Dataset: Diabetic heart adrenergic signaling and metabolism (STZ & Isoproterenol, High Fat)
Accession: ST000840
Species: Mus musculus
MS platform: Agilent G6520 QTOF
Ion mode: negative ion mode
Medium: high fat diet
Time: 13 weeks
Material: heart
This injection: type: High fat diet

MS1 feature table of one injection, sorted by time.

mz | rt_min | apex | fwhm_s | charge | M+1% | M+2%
341.258 | 3.58 | 8.7e2 | 9 | - | - | -
744.468 | 3.58 | 8.5e2 | 14 | - | - | -
114.025 | 3.60 | 1.9e3 | 34 | - | - | -
862.532 | 3.61 | 3.5e3 | 27 | - | - | -
85.025 | 3.61 | 2.1e3 | 69 | - | - | -
391.241 | 3.61 | 1.8e3 | 11 | - | - | -
209.075 | 3.63 | 3.9e3 | 14 | - | - | -
385.296 | 3.63 | 2.4e3 | 16 | - | - | -
393.238 | 3.63 | 1.5e3 | 16 | - | - | -
465.117 | 3.63 | 1.1e3 | 13 | - | - | -
776.497 | 3.63 | 9.2e2 | 8 | - | - | -
260.061 | 3.65 | 1.4e3 | 19 | - | - | -
176.038 | 3.65 | 1.3e3 | 63 | - | - | -
219.034 | 3.66 | 1.0e3 | 34 | - | - | -
734.381 | 3.66 | 9.1e2 | 18 | - | - | -
735.387 | 3.68 | 1.1e3 | 17 | - | - | -
180.051 | 3.68 | 9.3e2 | 8 | - | - | -
874.532 | 3.70 | 1.8e3 | 39 | - | - | -
846.512 | 3.70 | 1.1e3 | 7 | - | - | -
409.224 | 3.71 | 3.6e3 | 17 | - | - | -
349.204 | 3.71 | 2.1e3 | 17 | - | - | -
257.216 | 3.71 | 1.6e3 | 15 | - | - | -
798.492 | 3.71 | 9.1e2 | 10 | - | - | -
310.139 | 3.73 | 3.3e3 | 26 | - | - | -
361.296 | 3.73 | 2.9e3 | 19 | - | - | -
411.225 | 3.73 | 2.2e3 | 19 | - | - | -
435.272 | 3.73 | 2.0e3 | 22 | - | - | -
413.241 | 3.73 | 1.7e3 | 9 | 1 | 40 | -
387.312 | 3.73 | 1.3e3 | 16 | - | - | -
415.222 | 3.73 | 1.2e3 | 17 | - | - | -
211.070 | 3.73 | 1.2e3 | 14 | - | - | -
161.036 | 3.73 | 1.1e3 | 11 | - | - | -
163.141 | 3.73 | 1.1e3 | 16 | - | - | -
570.302 | 3.73 | 8.5e2 | 11 | - | - | -
191.172 | 3.75 | 4.8e3 | 18 | - | - | -
413.249 | 3.75 | 1.7e3 | 12 | - | - | -
861.523 | 3.75 | 1.6e3 | 26 | - | - | -
733.375 | 3.75 | 1.5e3 | 16 | - | - | -
513.320 | 3.75 | 1.3e3 | 17 | - | - | -
1130.747 | 3.75 | 1.1e3 | 19 | - | - | -
401.152 | 3.75 | 1.0e3 | 8 | - | - | -
120.033 | 3.75 | 1.0e3 | 24 | - | - | -
526.282 | 3.75 | 9.9e2 | 15 | - | - | -
465.294 | 3.75 | 9.4e2 | 12 | - | - | -
229.187 | 3.76 | 3.5e3 | 17 | - | - | -
512.314 | 3.76 | 2.3e3 | 18 | - | - | -
828.522 | 3.76 | 1.5e3 | 47 | - | - | -
678.433 | 3.76 | 1.5e3 | 9 | - | - | -
153.085 | 3.76 | 1.4e3 | 17 | - | - | -
433.253 | 3.76 | 9.8e2 | 21 | - | - | -
161.125 | 3.76 | 9.4e2 | 20 | - | - | -
815.514 | 3.78 | 3.2e3 | 44 | - | - | -
135.111 | 3.78 | 2.8e3 | 20 | - | - | -
679.449 | 3.78 | 2.4e3 | 13 | 1 | 49 | -
219.129 | 3.78 | 2.0e3 | 16 | - | - | -
900.549 | 3.78 | 1.7e3 | 34 | 1 | 67 | -
149.126 | 3.78 | 1.0e3 | 17 | - | - | -
253.083 | 3.78 | 8.9e2 | 33 | - | - | -
167.100 | 3.78 | 8.8e2 | 15 | - | - | -
677.435 | 3.80 | 2.7e3 | 15 | 1 | 51 | -
175.141 | 3.80 | 2.7e3 | 20 | - | - | -
860.520 | 3.80 | 2.5e3 | 32 | - | - | -
389.211 | 3.80 | 2.3e3 | 19 | - | - | -
410.226 | 3.80 | 1.2e3 | 18 | - | - | -
959.623 | 3.80 | 1.2e3 | 13 | - | - | -
370.232 | 3.80 | 1.1e3 | 17 | - | - | -
500.267 | 3.80 | 1.0e3 | 11 | - | - | -
189.155 | 3.80 | 9.0e2 | 15 | - | - | -
147.111 | 3.80 | 8.9e2 | 18 | - | - | -
850.493 | 3.80 | 8.5e2 | 12 | - | - | -
387.192 | 3.81 | 4.5e3 | 16 | - | - | -
681.463 | 3.81 | 2.2e3 | 13 | 1 | 50 | -
892.536 | 3.81 | 2.0e3 | 53 | - | - | -
249.175 | 3.81 | 1.7e3 | 17 | - | - | -
657.466 | 3.81 | 1.6e3 | 15 | - | - | -
181.110 | 3.81 | 1.6e3 | 7 | - | - | -
180.054 | 3.81 | 1.3e3 | 6 | - | - | -
683.479 | 3.81 | 1.2e3 | 15 | - | - | -
215.161 | 3.81 | 1.1e3 | 5 | - | - | -
121.097 | 3.81 | 1.1e3 | 17 | - | - | -
362.302 | 3.81 | 1.1e3 | 7 | - | - | -
959.612 | 3.81 | 1.0e3 | 22 | - | - | -
829.524 | 3.81 | 8.8e2 | 15 | - | - | -
817.482 | 3.83 | 4.8e3 | 23 | 1 | 53 | -
177.157 | 3.83 | 2.6e3 | 25 | - | - | -
653.434 | 3.83 | 2.5e3 | 15 | 1 | 66 | -
1159.944 | 3.83 | 1.3e3 | 22 | - | - | -
406.149 | 3.83 | 1.1e3 | 13 | - | - | -
875.533 | 3.83 | 9.5e2 | 25 | - | - | -
283.101 | 3.83 | 9.5e2 | 7 | - | - | -
369.228 | 3.85 | 2.7e3 | 24 | - | - | -
193.115 | 3.85 | 1.9e3 | 20 | - | - | -
737.493 | 3.85 | 1.1e3 | 4 | - | - | -
466.289 | 3.85 | 1.1e3 | 8 | - | - | -
743.451 | 3.86 | 1.6e3 | 32 | - | - | -
632.455 | 3.86 | 1.1e3 | 13 | - | - | -
231.202 | 3.88 | 3.9e3 | 21 | - | - | -
655.449 | 3.88 | 1.9e3 | 16 | 1 | 64 | -
221.145 | 3.88 | 1.0e3 | 14 | - | - | -
317.234 | 3.90 | 4.6e3 | 14 | - | - | -
635.480 | 3.90 | 1.3e3 | 14 | - | - | -
1085.792 | 3.90 | 1.1e3 | 6 | 1 | 106 | -
634.468 | 3.90 | 1.0e3 | 10 | - | - | -
849.485 | 3.90 | 9.7e2 | 14 | - | - | -
363.310 | 3.91 | 4.0e3 | 20 | - | - | -
631.451 | 3.91 | 2.4e3 | 15 | - | - | -
924.465 | 3.91 | 1.5e3 | 32 | - | - | -
923.467 | 3.91 | 1.1e3 | 22 | - | - | -
299.247 | 3.93 | 2.1e3 | 21 | - | - | -
488.313 | 3.93 | 9.0e2 | 6 | - | - | -
361.189 | 3.95 | 3.6e3 | 9 | - | - | -
736.499 | 3.95 | 2.6e3 | 35 | 1 | 57 | -
397.219 | 3.95 | 1.3e3 | 11 | - | - | -
539.266 | 3.95 | 1.3e3 | 12 | - | - | -
310.142 | 3.96 | 2.5e3 | 15 | - | - | -
629.435 | 3.96 | 2.4e3 | 14 | - | - | -
633.466 | 3.96 | 1.9e3 | 15 | - | - | -
922.465 | 3.96 | 1.7e3 | 51 | - | - | -
846.519 | 3.96 | 1.7e3 | 17 | - | - | -
423.229 | 3.96 | 1.4e3 | 12 | - | - | -
362.200 | 3.96 | 1.2e3 | 9 | - | - | -
465.302 | 3.96 | 1.2e3 | 7 | - | - | -
487.309 | 3.98 | 2.8e3 | 20 | - | - | -
71.011 | 3.98 | 1.6e3 | 31 | - | - | -
892.542 | 3.98 | 1.5e3 | 8 | - | - | -
875.546 | 3.98 | 9.3e2 | 4 | - | - | -
1138.807 | 4.00 | 3.8e3 | 19 | 1 | 61 | 35
946.607 | 4.00 | 1.5e3 | 37 | - | - | -
423.233 | 4.00 | 1.4e3 | 8 | - | - | -
447.238 | 4.00 | 1.2e3 | 14 | - | - | -
297.134 | 4.00 | 1.0e3 | 19 | - | - | -
405.248 | 4.00 | 1.0e3 | 12 | - | - | -
605.436 | 4.01 | 2.6e3 | 14 | 1 | 48 | -
489.326 | 4.01 | 2.2e3 | 18 | - | - | -
609.464 | 4.01 | 2.2e3 | 15 | - | - | -
344.224 | 4.01 | 1.2e3 | 12 | - | - | -
442.279 | 4.01 | 1.2e3 | 11 | - | - | -
1061.806 | 4.01 | 1.0e3 | 7 | - | - | -
310.138 | 4.03 | 2.1e3 | 8 | - | - | -
748.505 | 4.03 | 1.9e3 | 40 | 1 | 54 | -
611.481 | 4.03 | 1.5e3 | 14 | - | - | -
261.219 | 4.03 | 1.3e3 | 8 | - | - | -
607.451 | 4.05 | 4.4e3 | 15 | 1 | 43 | -
847.525 | 4.05 | 1.6e3 | 22 | - | - | -
258.228 | 4.05 | 1.3e3 | 10 | - | - | -
291.222 | 4.06 | 2.7e3 | 19 | - | - | -
443.121 | 4.06 | 1.4e3 | 28 | - | - | -
613.493 | 4.06 | 1.3e3 | 11 | - | - | -
101.019 | 4.06 | 1.2e3 | 41 | - | - | -
635.189 | 4.06 | 1.1e3 | 22 | - | - | -
286.257 | 4.08 | 3.4e3 | 15 | - | - | -
378.225 | 4.08 | 2.9e3 | 22 | - | - | -
464.307 | 4.08 | 2.9e3 | 26 | - | - | -
216.027 | 4.10 | 4.2e3 | 63 | - | - | -
368.099 | 4.10 | 3.3e3 | 73 | - | - | -
587.481 | 4.10 | 2.8e3 | 15 | 1 | 41 | -
746.486 | 4.10 | 2.6e3 | 30 | - | - | -
1061.784 | 4.10 | 1.4e3 | 5 | - | - | -
294.240 | 4.11 | 2.8e3 | 18 | - | - | -
161.038 | 4.11 | 2.8e3 | 27 | - | - | -
263.228 | 4.11 | 2.7e3 | 19 | - | - | -
143.029 | 4.11 | 2.0e3 | 70 | - | - | -
493.311 | 4.11 | 1.9e3 | 18 | - | - | -
318.995 | 4.11 | 1.6e3 | 27 | - | - | -
658.554 | 4.11 | 1.4e3 | 33 | - | - | -
409.257 | 4.11 | 1.2e3 | 9 | - | - | -
640.524 | 4.11 | 1.2e3 | 25 | - | - | -
379.232 | 4.13 | 4.2e3 | 17 | - | - | -
1039.842 | 4.13 | 1.3e3 | 20 | - | - | -
1185.704 | 4.13 | 1.2e3 | 31 | - | - | -
745.480 | 4.14 | 4.7e3 | 24 | - | - | -
441.118 | 4.14 | 3.5e3 | 28 | - | - | -
420.296 | 4.14 | 2.2e3 | 20 | - | - | -
601.440 | 4.14 | 1.3e3 | 7 | - | - | -
500.264 | 4.14 | 1.1e3 | 36 | - | - | -
798.512 | 4.16 | 3.3e3 | 24 | 1 | 46 | 58
333.257 | 4.16 | 2.4e3 | 6 | - | - | -
491.295 | 4.16 | 1.7e3 | 11 | - | - | -
657.557 | 4.16 | 1.6e3 | 29 | - | - | -
806.513 | 4.16 | 1.6e3 | 14 | - | - | -
1037.821 | 4.16 | 1.4e3 | 10 | - | - | -
683.571 | 4.16 | 1.3e3 | 38 | - | - | -
789.509 | 4.16 | 1.3e3 | 36 | - | - | -
271.223 | 4.18 | 3.7e3 | 16 | - | - | -
107.043 | 4.18 | 2.8e3 | 8 | - | - | -
369.105 | 4.18 | 2.6e3 | 61 | - | - | -
762.507 | 4.18 | 2.4e3 | 31 | 1 | 56 | -
777.508 | 4.18 | 2.0e3 | 11 | - | - | -
778.516 | 4.18 | 1.9e3 | 19 | - | - | -
848.498 | 4.18 | 1.9e3 | 20 | - | - | -
599.427 | 4.18 | 1.6e3 | 13 | - | - | -
1068.822 | 4.18 | 1.5e3 | 13 | - | - | -
1066.823 | 4.18 | 1.5e3 | 15 | - | - | -
750.518 | 4.18 | 1.4e3 | 25 | - | - | -
525.269 | 4.18 | 1.3e3 | 40 | - | - | -
1065.854 | 4.18 | 1.1e3 | 8 | - | - | -
822.517 | 4.19 | 3.9e3 | 41 | 1 | 47 | -
361.224 | 4.19 | 3.8e3 | 10 | - | - | -
271.227 | 4.19 | 3.2e3 | 7 | - | - | -
261.213 | 4.19 | 2.9e3 | 15 | - | - | -
592.345 | 4.19 | 2.3e3 | 26 | 2 | 73 | -
443.116 | 4.19 | 1.9e3 | 25 | - | - | -
285.412 | 4.19 | 1.5e3 | 7 | - | - | -
802.540 | 4.19 | 1.4e3 | 21 | - | - | -
597.413 | 4.19 | 1.3e3 | 6 | - | - | -
351.313 | 4.21 | 4.7e3 | 17 | 1 | 35 | -
743.463 | 4.21 | 4.0e3 | 22 | - | - | -
804.511 | 4.21 | 3.0e3 | 26 | 1 | 54 | -
418.281 | 4.21 | 2.7e3 | 18 | - | - | -
559.451 | 4.21 | 2.6e3 | 10 | - | - | -
784.470 | 4.21 | 2.5e3 | 17 | 1 | 59 | -
788.505 | 4.21 | 2.3e3 | 56 | - | - | -
744.481 | 4.21 | 2.2e3 | 18 | - | - | -
326.298 | 4.21 | 1.9e3 | 7 | - | - | -
1106.749 | 4.21 | 1.8e3 | 31 | 1 | 84 | -
717.460 | 4.21 | 1.6e3 | 13 | - | - | -
616.348 | 4.21 | 1.5e3 | 23 | - | - | -
134.888 | 4.21 | 1.4e3 | 52 | - | - | -
95.009 | 4.21 | 1.2e3 | 14 | - | - | -
794.493 | 4.23 | 3.8e3 | 6 | - | - | -
299.245 | 4.23 | 3.1e3 | 7 | - | - | -
656.554 | 4.23 | 2.9e3 | 41 | - | - | -
333.205 | 4.23 | 2.9e3 | 8 | - | - | -
764.513 | 4.23 | 2.0e3 | 20 | - | - | -
457.271 | 4.23 | 1.8e3 | 11 | - | - | -
573.393 | 4.23 | 1.7e3 | 5 | - | - | -
442.120 | 4.23 | 1.4e3 | 28 | - | - | -
850.514 | 4.23 | 1.4e3 | 8 | - | - | -
685.375 | 4.23 | 1.3e3 | 13 | - | - | -
275.191 | 4.24 | 4.6e3 | 11 | - | - | -
1082.749 | 4.24 | 4.4e3 | 17 | 1 | 63 | -
819.504 | 4.24 | 2.3e3 | 24 | - | - | -
1034.751 | 4.24 | 1.6e3 | 9 | 1 | 76 | -
276.192 | 4.24 | 1.5e3 | 8 | - | - | -
237.212 | 4.26 | 3.2e3 | 7 | - | - | -
436.279 | 4.26 | 2.5e3 | 16 | - | - | -
533.437 | 4.26 | 2.1e3 | 7 | - | - | -
335.211 | 4.26 | 1.7e3 | 11 | - | - | -
1198.189 | 4.26 | 1.7e3 | 6 | - | - | -
924.469 | 4.26 | 1.2e3 | 19 | - | - | -
243.053 | 4.26 | 1.2e3 | 12 | - | - | -
1058.749 | 4.28 | 3.0e3 | 12 | 1 | 73 | -
433.267 | 4.28 | 2.1e3 | 8 | - | - | -
263.194 | 4.28 | 2.0e3 | 9 | - | - | -
559.288 | 4.28 | 1.7e3 | 10 | - | - | -
381.202 | 4.28 | 1.4e3 | 9 | - | - | -
273.175 | 4.28 | 1.4e3 | 6 | - | - | -
555.420 | 4.28 | 1.4e3 | 5 | - | - | -
826.506 | 4.28 | 1.4e3 | 24 | - | - | -
874.535 | 4.28 | 1.2e3 | 8 | - | - | -
834.487 | 4.28 | 1.1e3 | 32 | - | - | -
468.307 | 4.28 | 9.8e2 | 7 | - | - | -
640.529 | 4.28 | 9.8e2 | 12 | - | - | -
172.983 | 4.29 | 3.7e3 | 8 | - | - | -
945.606 | 4.29 | 2.7e3 | 34 | - | - | -
537.299 | 4.29 | 2.6e3 | 11 | - | - | -
394.283 | 4.29 | 2.0e3 | 6 | - | - | -
609.356 | 4.29 | 1.9e3 | 22 | 1 | 50 | 42
174.022 | 4.29 | 1.5e3 | 14 | - | - | -
357.198 | 4.29 | 1.4e3 | 7 | - | - | -
830.511 | 4.29 | 1.2e3 | 12 | - | - | -
862.530 | 4.29 | 1.1e3 | 10 | - | - | -
544.431 | 4.29 | 9.9e2 | 5 | - | - | -
531.419 | 4.29 | 9.7e2 | 6 | - | - | -
1174.187 | 4.31 | 3.4e3 | 9 | 1 | 43 | -
921.606 | 4.31 | 2.0e3 | 18 | 1 | 82 | -
876.545 | 4.31 | 1.4e3 | 10 | - | - | -
947.606 | 4.31 | 1.2e3 | 6 | - | - | -
205.187 | 4.31 | 1.1e3 | 7 | - | - | -
719.447 | 4.31 | 8.7e2 | 12 | - | - | -
557.273 | 4.33 | 4.4e3 | 13 | 1 | 34 | -
556.260 | 4.33 | 3.5e3 | 15 | - | - | -
467.304 | 4.33 | 3.1e3 | 5 | - | - | -
346.234 | 4.33 | 2.6e3 | 18 | - | - | -
661.375 | 4.33 | 1.6e3 | 8 | 1 | 49 | -
156.057 | 4.33 | 1.6e3 | 22 | - | - | -
357.194 | 4.33 | 1.5e3 | 17 | - | - | -
422.216 | 4.33 | 1.3e3 | 28 | - | - | -
198.066 | 4.34 | 1.7e3 | 23 | - | - | -
807.971 | 4.34 | 1.3e3 | 11 | - | - | -
1172.172 | 4.34 | 1.2e3 | 6 | - | - | -
523.285 | 4.34 | 1.0e3 | 13 | - | - | -
348.248 | 4.36 | 1.9e3 | 13 | - | - | -
224.056 | 4.36 | 8.6e2 | 6 | - | - | -
271.217 | 4.38 | 4.5e3 | 9 | 1 | 22 | -
247.161 | 4.38 | 3.4e3 | 11 | - | - | -
838.509 | 4.38 | 1.6e3 | 15 | - | - | -
601.213 | 4.38 | 9.2e2 | 21 | - | - | -
215.154 | 4.38 | 8.5e2 | 8 | - | - | -
533.271 | 4.39 | 4.3e3 | 15 | - | - | -
359.212 | 4.39 | 1.4e3 | 12 | - | - | -
302.208 | 4.39 | 1.4e3 | 17 | - | - | -
359.104 | 4.39 | 1.1e3 | 12 | - | - | -
544.435 | 4.39 | 1.0e3 | 17 | - | - | -
1148.172 | 4.41 | 2.6e3 | 11 | 1 | 48 | -
1037.044 | 4.41 | 1.8e3 | 27 | - | - | -
333.256 | 4.41 | 1.6e3 | 10 | - | - | -
283.020 | 4.41 | 1.5e3 | 20 | - | - | -
633.345 | 4.41 | 9.8e2 | 10 | - | - | -
406.143 | 4.43 | 3.1e3 | 9 | - | - | -
407.141 | 4.43 | 1.7e3 | 13 | - | - | -
212.062 | 4.43 | 1.1e3 | 9 | - | - | -
323.246 | 4.44 | 4.5e3 | 15 | 1 | 24 | -
285.092 | 4.44 | 3.3e3 | 44 | - | - | -
439.274 | 4.44 | 1.6e3 | 11 | - | - | -
567.229 | 4.44 | 1.1e3 | 18 | - | - | -
569.242 | 4.44 | 1.0e3 | 14 | - | - | -
959.596 | 4.46 | 4.4e3 | 19 | 1 | 55 | -
118.071 | 4.46 | 3.0e3 | 29 | - | - | -
285.088 | 4.46 | 2.8e3 | 12 | 1 | 26 | -
311.124 | 4.46 | 2.2e3 | 11 | - | - | -
235.161 | 4.46 | 1.8e3 | 11 | - | - | -
1146.155 | 4.46 | 1.2e3 | 13 | 1 | 38 | -
367.338 | 4.46 | 1.0e3 | 17 | - | - | -
166.022 | 4.48 | 3.7e3 | 32 | - | - | -
355.194 | 4.48 | 2.2e3 | 10 | - | - | -
465.129 | 4.48 | 1.7e3 | 27 | - | - | -
312.122 | 4.48 | 9.5e2 | 12 | - | - | -
363.231 | 4.49 | 1.3e3 | 6 | - | - | -
157.115 | 4.49 | 1.2e3 | 22 | - | - | -
343.058 | 4.49 | 1.1e3 | 33 | - | - | -
599.214 | 4.51 | 2.9e3 | 50 | 1 | 58 | -
359.209 | 4.51 | 2.3e3 | 12 | - | - | -
355.248 | 4.51 | 1.3e3 | 4 | - | - | -
88.121 | 4.51 | 1.1e3 | 11 | - | - | -
350.224 | 4.51 | 8.8e2 | 13 | - | - | -
269.117 | 4.54 | 3.4e3 | 22 | - | - | -
309.194 | 4.54 | 3.0e3 | 23 | - | - | -
311.208 | 4.54 | 2.0e3 | 16 | 1 | 28 | -
333.262 | 4.54 | 1.4e3 | 28 | - | - | -
233.146 | 4.54 | 1.3e3 | 16 | - | - | -
124.002 | 4.54 | 9.8e2 | 30 | - | - | -
340.318 | 4.56 | 3.8e3 | 26 | 1 | 25 | -
309.198 | 4.56 | 2.7e3 | 12 | - | - | -
557.343 | 4.56 | 1.6e3 | 6 | - | - | -
255.125 | 4.56 | 1.4e3 | 13 | - | - | -
479.159 | 4.56 | 1.3e3 | 38 | 1 | 47 | -
265.165 | 4.56 | 9.7e2 | 8 | - | - | -
409.292 | 4.58 | 2.2e3 | 17 | - | - | -
793.500 | 4.58 | 1.8e3 | 4 | - | - | -
203.985 | 4.58 | 9.4e2 | 19 | - | - | -
505.239 | 4.59 | 8.7e2 | 20 | - | - | -
814.513 | 4.61 | 1.1e3 | 31 | - | - | -
168.014 | 4.61 | 1.0e3 | 9 | - | - | -
341.065 | 4.63 | 2.6e3 | 36 | - | - | -
299.189 | 4.63 | 2.3e3 | 6 | - | - | -
271.097 | 4.63 | 1.6e3 | 7 | - | - | -
407.144 | 4.63 | 1.6e3 | 28 | - | - | -
145.996 | 4.64 | 2.2e3 | 21 | - | - | -
605.383 | 4.64 | 9.0e2 | 15 | - | - | -
485.262 | 4.66 | 2.7e3 | 19 | - | - | -
636.303 | 4.66 | 8.8e2 | 7 | - | - | -
209.143 | 4.68 | 9.3e2 | 17 | - | - | -
92.923 | 4.68 | 8.9e2 | 53 | - | - | -
190.010 | 4.69 | 3.7e3 | 71 | - | - | -
221.145 | 4.69 | 3.5e3 | 17 | - | - | -
288.072 | 4.69 | 3.0e3 | 25 | - | - | -
900.472 | 4.69 | 9.1e2 | 23 | - | - | -
211.161 | 4.73 | 3.5e3 | 19 | - | - | -
594.489 | 4.73 | 1.1e3 | 40 | - | - | -
541.213 | 4.73 | 8.8e2 | 15 | - | - | -
508.455 | 4.73 | 8.4e2 | 15 | - | - | -
816.508 | 4.74 | 4.4e3 | 45 | - | - | -
807.967 | 4.74 | 1.4e3 | 209 | - | - | -
170.003 | 4.74 | 1.2e3 | 67 | - | - | -
133.009 | 4.74 | 1.1e3 | 26 | - | - | -
137.028 | 4.74 | 1.1e3 | 28 | - | - | -
168.011 | 4.74 | 9.5e2 | 9 | - | - | -
407.276 | 4.76 | 1.1e3 | 21 | - | - | -
131.059 | 4.78 | 3.5e3 | 70 | - | - | -
147.990 | 4.78 | 1.0e3 | 57 | - | - | -
147.038 | 4.79 | 3.5e3 | 27 | - | - | -
912.600 | 4.79 | 1.9e3 | 49 | - | - | -
361.223 | 4.81 | 1.4e3 | 13 | - | - | -
354.334 | 4.81 | 1.2e3 | 32 | - | - | -
112.980 | 4.81 | 1.1e3 | 14 | - | - | -
379.345 | 4.81 | 9.9e2 | 22 | - | - | -
529.308 | 4.82 | 1.0e3 | 18 | - | - | -
317.112 | 4.82 | 9.1e2 | 24 | - | - | -
356.121 | 4.82 | 8.9e2 | 21 | - | - | -
911.597 | 4.84 | 3.6e3 | 39 | - | - | -
817.512 | 4.84 | 2.2e3 | 48 | - | - | -
534.471 | 4.84 | 2.1e3 | 56 | - | - | -
343.113 | 4.84 | 1.0e3 | 6 | - | - | -
1033.958 | 4.84 | 9.1e2 | 16 | - | - | -
1121.984 | 4.84 | 8.9e2 | 17 | - | - | -
204.076 | 4.86 | 2.9e3 | 22 | - | - | -
365.225 | 4.86 | 1.5e3 | 11 | - | - | -
212.061 | 4.86 | 1.3e3 | 7 | - | - | -
341.142 | 4.86 | 1.1e3 | 9 | - | - | -
885.579 | 4.86 | 9.5e2 | 48 | - | - | -
383.278 | 4.86 | 9.1e2 | 14 | - | - | -
97.023 | 4.89 | 1.5e3 | 58 | - | - | -
318.050 | 4.89 | 1.4e3 | 27 | - | - | -
195.131 | 4.92 | 2.8e3 | 19 | 1 | 18 | -
818.510 | 4.94 | 2.1e3 | 51 | - | - | -
212.058 | 4.94 | 1.7e3 | 8 | - | - | -
719.459 | 4.94 | 1.3e3 | 38 | - | - | -
300.080 | 4.94 | 9.9e2 | 58 | - | - | -
413.141 | 4.94 | 9.7e2 | 32 | - | - | -
